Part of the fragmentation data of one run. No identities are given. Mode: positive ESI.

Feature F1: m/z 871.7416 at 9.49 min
-----
MZ=277.2155 intensity=8
MZ=577.5158 intensity=18
MZ=589.4806 intensity=23
MZ=615.4975 intensity=30
MZ=710.5667 intensity=1
MZ=854.7297 intensity=3
MZ=871.7360 intensity=100
-----

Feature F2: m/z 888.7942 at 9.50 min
-----
MZ=277.2163 intensity=12
MZ=575.5015 intensity=7
MZ=577.5189 intensity=27
MZ=589.4802 intensity=34
MZ=591.5001 intensity=4
MZ=615.4988 intensity=47
MZ=871.7375 intensity=100
-----

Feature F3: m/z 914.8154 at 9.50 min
-----
MZ=277.2157 intensity=10
MZ=577.5182 intensity=28
MZ=597.4878 intensity=7
MZ=601.5205 intensity=4
MZ=603.5346 intensity=33
MZ=613.4824 intensity=6
MZ=615.4971 intensity=60
MZ=617.5130 intensity=9
MZ=623.5027 intensity=9
MZ=879.7424 intensity=47
MZ=897.7532 intensity=100
-----

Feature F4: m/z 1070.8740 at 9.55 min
-----
MZ=277.2182 intensity=6
MZ=295.2276 intensity=33
MZ=369.3518 intensity=57
MZ=663.5695 intensity=100
MZ=680.5940 intensity=14
MZ=1070.8750 intensity=27
-----

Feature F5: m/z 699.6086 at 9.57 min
-----
MZ=303.2369 intensity=6
MZ=395.3701 intensity=4
MZ=397.3830 intensity=67
MZ=699.6047 intensity=100
-----

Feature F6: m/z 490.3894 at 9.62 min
-----
MZ=83.0871 intensity=5
MZ=100.1135 intensity=63
MZ=149.0425 intensity=6
MZ=371.2452 intensity=100
MZ=403.9521 intensity=7
MZ=431.2719 intensity=10
MZ=455.3401 intensity=15
MZ=490.3922 intensity=98
-----

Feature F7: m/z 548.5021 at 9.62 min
-----
MZ=102.1266 intensity=4
MZ=107.0488 intensity=13
MZ=149.0596 intensity=44
MZ=163.1117 intensity=5
MZ=167.0700 intensity=26
MZ=219.1730 intensity=4
MZ=419.3534 intensity=82
MZ=451.3617 intensity=6
MZ=468.3866 intensity=7
MZ=475.4159 intensity=100
MZ=531.4113 intensity=24
MZ=531.4773 intensity=15
MZ=548.5004 intensity=71
-----

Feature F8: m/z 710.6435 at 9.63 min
-----
MZ=369.3507 intensity=9
MZ=395.3672 intensity=25
MZ=397.3821 intensity=100
MZ=675.6049 intensity=28
MZ=710.6427 intensity=16
-----

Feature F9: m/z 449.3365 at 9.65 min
-----
MZ=59.0628 intensity=77
MZ=449.3367 intensity=100
-----

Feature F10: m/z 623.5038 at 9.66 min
-----
MZ=199.0733 intensity=24
MZ=241.0863 intensity=40
MZ=255.1357 intensity=15
MZ=285.2202 intensity=4
MZ=297.1518 intensity=31
MZ=311.1899 intensity=8
MZ=353.2129 intensity=24
MZ=511.3770 intensity=13
MZ=511.4241 intensity=16
MZ=563.3138 intensity=8
MZ=567.4382 intensity=41
MZ=606.6459 intensity=9
MZ=623.4990 intensity=100
-----

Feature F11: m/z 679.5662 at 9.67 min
-----
MZ=199.0730 intensity=26
MZ=241.0861 intensity=37
MZ=255.1360 intensity=15
MZ=287.2826 intensity=5
MZ=297.1519 intensity=37
MZ=353.2083 intensity=29
MZ=369.3610 intensity=14
MZ=384.3724 intensity=9
MZ=511.3796 intensity=15
MZ=567.4105 intensity=6
MZ=567.4475 intensity=19
MZ=623.5021 intensity=100
MZ=662.5623 intensity=7
MZ=679.5640 intensity=40
-----

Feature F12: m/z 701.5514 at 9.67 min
-----
MZ=149.1344 intensity=7
MZ=165.1586 intensity=11
MZ=201.1591 intensity=4
MZ=203.1800 intensity=4
MZ=303.2364 intensity=23
MZ=319.2323 intensity=9
MZ=333.2044 intensity=6
MZ=333.2191 intensity=10
MZ=369.3488 intensity=32
MZ=383.3663 intensity=69
MZ=397.3799 intensity=14
MZ=397.3987 intensity=6
MZ=399.3982 intensity=24
MZ=701.5471 intensity=100
-----

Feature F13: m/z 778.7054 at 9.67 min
-----
MZ=209.0112 intensity=4
MZ=221.0482 intensity=9
MZ=237.0439 intensity=6
MZ=473.3310 intensity=11
MZ=479.3083 intensity=5
MZ=491.3421 intensity=15
MZ=731.5772 intensity=8
MZ=743.6185 intensity=100
MZ=760.6356 intensity=4
MZ=761.6289 intensity=28
-----

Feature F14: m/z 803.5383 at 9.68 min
-----
MZ=88.1132 intensity=7
MZ=413.2664 intensity=100
MZ=785.7634 intensity=9
MZ=803.5412 intensity=36
-----

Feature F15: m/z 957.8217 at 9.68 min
-----
MZ=59.0634 intensity=3
MZ=369.3472 intensity=2
MZ=370.3596 intensity=3
MZ=603.5360 intensity=5
MZ=895.5493 intensity=2
MZ=897.4700 intensity=1
MZ=922.7651 intensity=8
MZ=922.8122 intensity=1
MZ=923.7643 intensity=1
MZ=940.7275 intensity=2
MZ=940.7939 intensity=3
MZ=957.8145 intensity=100
-----

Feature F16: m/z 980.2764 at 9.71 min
-----
MZ=221.0836 intensity=3
MZ=281.0503 intensity=5
MZ=291.2307 intensity=5
MZ=341.0177 intensity=3
MZ=355.0688 intensity=6
MZ=429.0882 intensity=9
MZ=503.1056 intensity=8
MZ=655.4932 intensity=7
MZ=963.7264 intensity=49
MZ=980.2753 intensity=100
-----

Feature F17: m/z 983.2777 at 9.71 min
-----
MZ=281.0565 intensity=3
MZ=355.0641 intensity=2
MZ=356.0681 intensity=2
MZ=429.0907 intensity=2
MZ=430.0887 intensity=3
MZ=431.0844 intensity=2
MZ=504.1125 intensity=2
MZ=505.1106 intensity=2
MZ=506.1114 intensity=3
MZ=657.4883 intensity=3
MZ=965.7345 intensity=14
MZ=966.2471 intensity=3
MZ=966.7354 intensity=3
MZ=983.2802 intensity=100
-----

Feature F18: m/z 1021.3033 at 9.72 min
-----
MZ=59.0634 intensity=5
MZ=369.3521 intensity=5
MZ=371.3570 intensity=1
MZ=1001.4667 intensity=1
MZ=1018.0132 intensity=2
MZ=1021.3026 intensity=100
-----

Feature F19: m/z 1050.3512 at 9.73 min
-----
MZ=88.1132 intensity=34
MZ=184.0734 intensity=79
MZ=317.3472 intensity=8
MZ=369.3389 intensity=4
MZ=383.3389 intensity=7
MZ=793.6677 intensity=10
MZ=795.6510 intensity=6
MZ=937.5762 intensity=14
MZ=997.8322 intensity=14
MZ=1050.3662 intensity=100
-----

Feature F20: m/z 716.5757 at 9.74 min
-----
MZ=319.2267 intensity=5
MZ=369.3522 intensity=100
MZ=397.3827 intensity=9
MZ=398.3829 intensity=10
MZ=670.5594 intensity=10
MZ=716.5801 intensity=77
-----

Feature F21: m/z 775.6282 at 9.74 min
-----
MZ=59.0615 intensity=26
MZ=88.1135 intensity=32
MZ=89.1144 intensity=10
MZ=184.0779 intensity=6
MZ=369.3506 intensity=39
MZ=370.3539 intensity=18
MZ=407.1714 intensity=4
MZ=445.2193 intensity=16
MZ=685.5453 intensity=20
MZ=685.5836 intensity=8
MZ=715.4556 intensity=100
MZ=740.6193 intensity=11
MZ=740.6436 intensity=34
MZ=740.6761 intensity=15
-----

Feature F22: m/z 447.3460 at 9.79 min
-----
MZ=102.1292 intensity=19
MZ=141.1658 intensity=14
MZ=149.0232 intensity=100
MZ=167.0360 intensity=11
MZ=282.9547 intensity=11
MZ=307.1868 intensity=25
MZ=309.0023 intensity=13
MZ=327.0082 intensity=11
MZ=333.2966 intensity=22
MZ=365.1336 intensity=13
MZ=387.0263 intensity=20
MZ=387.1198 intensity=13
MZ=387.2118 intensity=13
MZ=447.3429 intensity=73
-----

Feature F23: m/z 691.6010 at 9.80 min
-----
MZ=277.2174 intensity=7
MZ=295.2267 intensity=21
MZ=369.3530 intensity=6
MZ=370.3563 intensity=4
MZ=397.3833 intensity=59
MZ=413.2675 intensity=5
MZ=691.5989 intensity=100
-----

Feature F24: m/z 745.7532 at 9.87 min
-----
MZ=88.1127 intensity=28
MZ=341.2088 intensity=15
MZ=369.3446 intensity=7
MZ=489.3954 intensity=5
MZ=495.4430 intensity=9
MZ=523.4737 intensity=4
MZ=545.4642 intensity=5
MZ=687.5720 intensity=14
MZ=709.5568 intensity=100
MZ=745.7538 intensity=75
-----

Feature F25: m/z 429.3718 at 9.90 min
-----
MZ=89.1175 intensity=1
MZ=163.1144 intensity=7
MZ=165.0905 intensity=14
MZ=177.0912 intensity=3
MZ=191.1113 intensity=7
MZ=201.1277 intensity=4
MZ=349.2056 intensity=4
MZ=369.2046 intensity=12
MZ=383.3319 intensity=18
MZ=387.1985 intensity=3
MZ=411.3560 intensity=5
MZ=429.3692 intensity=100
-----

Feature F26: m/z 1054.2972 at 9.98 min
-----
MZ=184.0724 intensity=5
MZ=185.0775 intensity=2
MZ=221.0803 intensity=4
MZ=281.0537 intensity=2
MZ=299.0591 intensity=1
MZ=341.0158 intensity=2
MZ=355.0734 intensity=12
MZ=369.1223 intensity=1
MZ=415.0359 intensity=2
MZ=429.0874 intensity=6
MZ=503.1093 intensity=6
MZ=797.6742 intensity=1
MZ=1037.2728 intensity=3
MZ=1054.2920 intensity=100
-----

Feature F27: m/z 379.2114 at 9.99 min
-----
MZ=95.0867 intensity=9
MZ=100.9796 intensity=6
MZ=101.0654 intensity=9
MZ=102.1268 intensity=19
MZ=116.9921 intensity=7
MZ=149.0226 intensity=51
MZ=172.9459 intensity=17
MZ=196.9466 intensity=9
MZ=214.9529 intensity=100
MZ=232.9562 intensity=14
MZ=256.9691 intensity=48
MZ=260.9545 intensity=15
MZ=274.9807 intensity=21
MZ=275.0211 intensity=21
-----

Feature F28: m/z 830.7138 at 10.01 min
-----
MZ=184.0738 intensity=7
MZ=509.4503 intensity=11
MZ=535.4767 intensity=4
MZ=537.5029 intensity=6
MZ=543.4368 intensity=4
MZ=545.4562 intensity=5
MZ=551.5092 intensity=5
MZ=557.4542 intensity=13
MZ=571.4673 intensity=9
MZ=573.4901 intensity=5
MZ=574.5695 intensity=9
MZ=575.4982 intensity=21
MZ=733.5457 intensity=12
MZ=830.7152 intensity=100
-----

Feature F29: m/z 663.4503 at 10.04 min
-----
MZ=102.1276 intensity=13
MZ=369.3497 intensity=35
MZ=381.3526 intensity=24
MZ=495.2664 intensity=37
MZ=495.2957 intensity=8
MZ=551.3169 intensity=27
MZ=551.3459 intensity=3
MZ=562.3932 intensity=5
MZ=576.4324 intensity=11
MZ=607.3858 intensity=33
MZ=645.5719 intensity=6
MZ=663.4533 intensity=100
-----

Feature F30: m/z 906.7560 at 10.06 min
-----
MZ=561.4871 intensity=18
MZ=561.5434 intensity=3
MZ=584.5639 intensity=3
MZ=602.5865 intensity=15
MZ=609.4798 intensity=2
MZ=609.4955 intensity=1
MZ=615.4893 intensity=3
MZ=848.7070 intensity=1
MZ=871.7300 intensity=3
MZ=888.7871 intensity=2
MZ=888.8232 intensity=9
MZ=889.7257 intensity=10
MZ=889.7488 intensity=3
MZ=906.7512 intensity=100
-----

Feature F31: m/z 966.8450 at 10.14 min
-----
MZ=88.1135 intensity=12
MZ=391.1721 intensity=1
MZ=576.4987 intensity=2
MZ=710.4178 intensity=1
MZ=963.7152 intensity=1
MZ=963.7680 intensity=1
MZ=966.8461 intensity=100
-----

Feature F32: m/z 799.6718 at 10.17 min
-----
MZ=149.0240 intensity=4
MZ=150.0270 intensity=1
MZ=167.0318 intensity=3
MZ=184.0741 intensity=1
MZ=279.1553 intensity=2
MZ=391.2825 intensity=15
MZ=392.2882 intensity=17
MZ=495.4473 intensity=1
MZ=521.4587 intensity=1
MZ=543.4434 intensity=2
MZ=687.3799 intensity=1
MZ=799.6763 intensity=100
-----

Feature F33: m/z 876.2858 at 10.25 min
-----
MZ=575.4977 intensity=26
MZ=576.5040 intensity=64
MZ=577.5080 intensity=100
MZ=578.5131 intensity=97
MZ=579.5295 intensity=18
MZ=599.4998 intensity=8
MZ=600.5051 intensity=32
MZ=601.5102 intensity=56
MZ=602.5117 intensity=58
MZ=603.5229 intensity=19
MZ=604.5298 intensity=11
MZ=840.7397 intensity=10
MZ=858.7514 intensity=46
MZ=859.7560 intensity=12
-----

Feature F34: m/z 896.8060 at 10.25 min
-----
MZ=267.2112 intensity=4
MZ=269.2259 intensity=4
MZ=285.2211 intensity=6
MZ=287.2369 intensity=5
MZ=313.2728 intensity=10
MZ=339.2895 intensity=6
MZ=549.4821 intensity=4
MZ=551.5033 intensity=22
MZ=575.5024 intensity=79
MZ=577.5179 intensity=100
MZ=597.4865 intensity=21
MZ=599.5033 intensity=17
MZ=623.5024 intensity=57
MZ=879.7411 intensity=44
-----

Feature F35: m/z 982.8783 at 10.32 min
-----
MZ=102.1285 intensity=18
MZ=291.2334 intensity=1
MZ=295.2218 intensity=1
MZ=369.3511 intensity=3
MZ=599.5067 intensity=1
MZ=601.5097 intensity=3
MZ=657.4821 intensity=1
MZ=863.5408 intensity=1
MZ=875.5601 intensity=1
MZ=947.8058 intensity=2
MZ=965.7339 intensity=19
MZ=965.8044 intensity=2
MZ=979.6899 intensity=1
MZ=982.8760 intensity=100
-----

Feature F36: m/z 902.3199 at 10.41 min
-----
MZ=578.5193 intensity=9
MZ=579.5214 intensity=15
MZ=580.5264 intensity=13
MZ=597.8616 intensity=42
MZ=601.5172 intensity=46
MZ=602.5200 intensity=100
MZ=603.5270 intensity=39
MZ=604.5361 intensity=48
MZ=605.5375 intensity=11
MZ=613.8923 intensity=19
MZ=628.5279 intensity=6
MZ=884.7679 intensity=8
MZ=885.7682 intensity=7
MZ=902.3223 intensity=85
-----

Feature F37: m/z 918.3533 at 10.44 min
-----
MZ=612.8854 intensity=25
MZ=613.8898 intensity=100
MZ=614.8980 intensity=24
MZ=918.3486 intensity=86
-----

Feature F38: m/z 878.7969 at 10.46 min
-----
MZ=576.5086 intensity=4
MZ=577.5106 intensity=8
MZ=578.5126 intensity=16
MZ=579.5186 intensity=15
MZ=580.5287 intensity=11
MZ=581.5328 intensity=6
MZ=602.5206 intensity=2
MZ=602.5410 intensity=1
MZ=603.5270 intensity=9
MZ=604.5273 intensity=11
MZ=605.5333 intensity=8
MZ=843.7656 intensity=1
MZ=861.7673 intensity=4
MZ=878.7982 intensity=100
-----

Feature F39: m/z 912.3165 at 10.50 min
-----
MZ=591.5276 intensity=1
MZ=606.8450 intensity=2
MZ=607.8538 intensity=21
MZ=608.8593 intensity=23
MZ=609.8665 intensity=20
MZ=610.8701 intensity=13
MZ=611.8789 intensity=9
MZ=612.8878 intensity=6
MZ=613.8931 intensity=3
MZ=625.5194 intensity=1
MZ=905.7572 intensity=4
MZ=912.3137 intensity=100
-----

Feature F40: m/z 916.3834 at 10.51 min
-----
MZ=610.8722 intensity=9
MZ=611.8783 intensity=100
MZ=612.8849 intensity=91
MZ=613.8896 intensity=38
MZ=614.8950 intensity=5
-----

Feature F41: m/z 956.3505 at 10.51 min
-----
MZ=59.0628 intensity=5
MZ=74.0998 intensity=1
MZ=577.5223 intensity=1
MZ=601.5240 intensity=1
MZ=633.8588 intensity=1
MZ=655.4790 intensity=1
MZ=671.5092 intensity=1
MZ=675.5364 intensity=1
MZ=920.8986 intensity=2
MZ=922.2892 intensity=5
MZ=938.8935 intensity=1
MZ=938.9108 intensity=1
MZ=939.7495 intensity=3
MZ=956.3588 intensity=100
-----

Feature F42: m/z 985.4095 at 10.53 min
-----
MZ=88.1136 intensity=13
MZ=89.1137 intensity=1
MZ=102.1286 intensity=5
MZ=103.1320 intensity=1
MZ=369.3495 intensity=1
MZ=932.6937 intensity=1
MZ=967.8109 intensity=2
MZ=967.8811 intensity=1
MZ=968.8051 intensity=4
MZ=985.4100 intensity=100
-----

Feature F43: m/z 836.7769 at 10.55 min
-----
MZ=369.3543 intensity=1
MZ=535.4678 intensity=4
MZ=537.4868 intensity=17
MZ=549.4902 intensity=5
MZ=551.4999 intensity=8
MZ=563.5038 intensity=29
MZ=565.5188 intensity=5
MZ=577.5181 intensity=16
MZ=579.5314 intensity=11
MZ=591.5339 intensity=2
MZ=836.7681 intensity=100
-----

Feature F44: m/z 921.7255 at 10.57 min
-----
MZ=88.1129 intensity=44
MZ=89.1163 intensity=5
MZ=614.8950 intensity=2
MZ=615.8979 intensity=7
MZ=616.8965 intensity=4
MZ=855.7423 intensity=4
MZ=862.7971 intensity=2
MZ=904.3624 intensity=3
MZ=906.7408 intensity=3
MZ=921.7355 intensity=100
-----

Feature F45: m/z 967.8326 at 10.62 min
-----
MZ=59.0638 intensity=9
MZ=646.6483 intensity=5
MZ=881.7556 intensity=9
MZ=882.7523 intensity=100
MZ=883.7631 intensity=9
MZ=923.7018 intensity=5
MZ=923.7542 intensity=16
MZ=931.7221 intensity=5
MZ=950.8859 intensity=5
-----

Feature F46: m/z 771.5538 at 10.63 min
-----
MZ=243.2094 intensity=2
MZ=343.1952 intensity=53
MZ=361.2080 intensity=3
MZ=369.3560 intensity=15
MZ=771.5598 intensity=100
-----

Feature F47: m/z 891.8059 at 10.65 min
-----
MZ=59.0636 intensity=3
MZ=575.4979 intensity=5
MZ=577.5171 intensity=12
MZ=579.5294 intensity=5
MZ=591.5311 intensity=4
MZ=592.5356 intensity=8
MZ=603.5323 intensity=13
MZ=604.5389 intensity=5
MZ=605.5557 intensity=2
MZ=609.5309 intensity=2
MZ=618.5543 intensity=1
MZ=771.5601 intensity=2
MZ=876.7920 intensity=1
MZ=891.8051 intensity=100
-----

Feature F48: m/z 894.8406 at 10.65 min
-----
MZ=88.1121 intensity=14
MZ=324.1002 intensity=8
MZ=325.0994 intensity=6
MZ=577.3837 intensity=11
MZ=593.3829 intensity=10
MZ=595.3682 intensity=5
MZ=829.6702 intensity=15
MZ=847.6395 intensity=5
MZ=847.6697 intensity=20
MZ=847.7103 intensity=14
MZ=859.7043 intensity=26
MZ=859.7324 intensity=11
MZ=877.7269 intensity=25
MZ=894.8402 intensity=100
-----

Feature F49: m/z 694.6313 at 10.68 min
-----
MZ=369.3575 intensity=8
MZ=370.3513 intensity=39
MZ=371.3568 intensity=63
MZ=372.3615 intensity=45
MZ=373.3603 intensity=14
MZ=579.5317 intensity=100
MZ=694.6261 intensity=46
-----

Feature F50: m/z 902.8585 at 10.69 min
-----
MZ=575.5018 intensity=15
MZ=577.5161 intensity=10
MZ=601.5169 intensity=59
MZ=603.5316 intensity=100
MZ=605.5472 intensity=59
MZ=629.5485 intensity=23
MZ=885.7874 intensity=16
-----

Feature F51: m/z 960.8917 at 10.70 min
-----
MZ=88.1136 intensity=7
MZ=100.1119 intensity=1
MZ=102.1280 intensity=17
MZ=691.5134 intensity=2
MZ=709.5280 intensity=1
MZ=907.7751 intensity=1
MZ=925.7831 intensity=8
MZ=943.7952 intensity=11
MZ=957.8089 intensity=2
MZ=960.8889 intensity=100
-----

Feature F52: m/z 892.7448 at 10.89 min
-----
MZ=563.5021 intensity=11
MZ=565.5200 intensity=42
MZ=575.3821 intensity=11
MZ=577.5161 intensity=39
MZ=591.5311 intensity=66
MZ=593.5483 intensity=100
MZ=605.5480 intensity=90
MZ=619.5652 intensity=87
MZ=633.5773 intensity=18
MZ=827.6602 intensity=31
MZ=845.6755 intensity=30
MZ=857.7065 intensity=37
MZ=875.7222 intensity=13
MZ=892.7393 intensity=26
-----

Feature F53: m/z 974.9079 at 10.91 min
-----
MZ=59.0616 intensity=1
MZ=74.1042 intensity=1
MZ=88.1135 intensity=14
MZ=369.3511 intensity=1
MZ=580.5286 intensity=2
MZ=873.7723 intensity=2
MZ=914.7477 intensity=2
MZ=974.9055 intensity=100
-----

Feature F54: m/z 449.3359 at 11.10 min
-----
MZ=59.0623 intensity=80
MZ=88.1121 intensity=7
MZ=386.3484 intensity=10
MZ=388.9298 intensity=10
MZ=389.1776 intensity=10
MZ=449.3417 intensity=100
-----

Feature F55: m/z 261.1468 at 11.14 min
-----
MZ=88.1131 intensity=17
MZ=98.9767 intensity=100
MZ=99.9789 intensity=34
MZ=141.0032 intensity=17
MZ=141.0369 intensity=19
MZ=158.9978 intensity=27
MZ=159.0120 intensity=12
MZ=160.0026 intensity=40
MZ=160.0355 intensity=17
MZ=178.0466 intensity=13
MZ=201.0432 intensity=22
MZ=201.0689 intensity=12
MZ=219.0568 intensity=24
MZ=226.1848 intensity=12
-----

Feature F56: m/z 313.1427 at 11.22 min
-----
MZ=91.0562 intensity=79
MZ=149.0235 intensity=100
MZ=205.0889 intensity=19
MZ=295.2280 intensity=8
MZ=296.1891 intensity=12
MZ=296.2218 intensity=15
MZ=313.1420 intensity=51
-----

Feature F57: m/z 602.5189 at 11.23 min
-----
MZ=88.1135 intensity=58
MZ=413.2812 intensity=2
MZ=483.3773 intensity=3
MZ=602.5159 intensity=100
-----

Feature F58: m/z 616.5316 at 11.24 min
-----
MZ=102.1289 intensity=74
MZ=441.3066 intensity=19
MZ=599.4026 intensity=6
MZ=616.5344 intensity=100
-----

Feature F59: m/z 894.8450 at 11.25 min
-----
MZ=523.4746 intensity=3
MZ=551.4827 intensity=7
MZ=579.5342 intensity=22
MZ=593.3727 intensity=4
MZ=593.5488 intensity=6
MZ=607.5615 intensity=32
MZ=621.5776 intensity=20
MZ=621.6065 intensity=3
MZ=635.6068 intensity=3
MZ=829.6489 intensity=17
MZ=847.6852 intensity=10
MZ=859.7110 intensity=18
MZ=877.7180 intensity=8
MZ=894.8441 intensity=100
-----

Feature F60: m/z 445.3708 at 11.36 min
-----
MZ=102.1273 intensity=6
MZ=139.0744 intensity=7
MZ=171.1206 intensity=7
MZ=177.1594 intensity=7
MZ=179.1109 intensity=5
MZ=185.1122 intensity=10
MZ=220.9677 intensity=9
MZ=289.2829 intensity=6
MZ=385.2295 intensity=7
MZ=399.3563 intensity=11
MZ=403.3578 intensity=12
MZ=427.3561 intensity=13
MZ=428.3777 intensity=40
MZ=445.3708 intensity=100
-----

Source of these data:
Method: reversed phase LC-QTOF
Run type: pooled QC
Title: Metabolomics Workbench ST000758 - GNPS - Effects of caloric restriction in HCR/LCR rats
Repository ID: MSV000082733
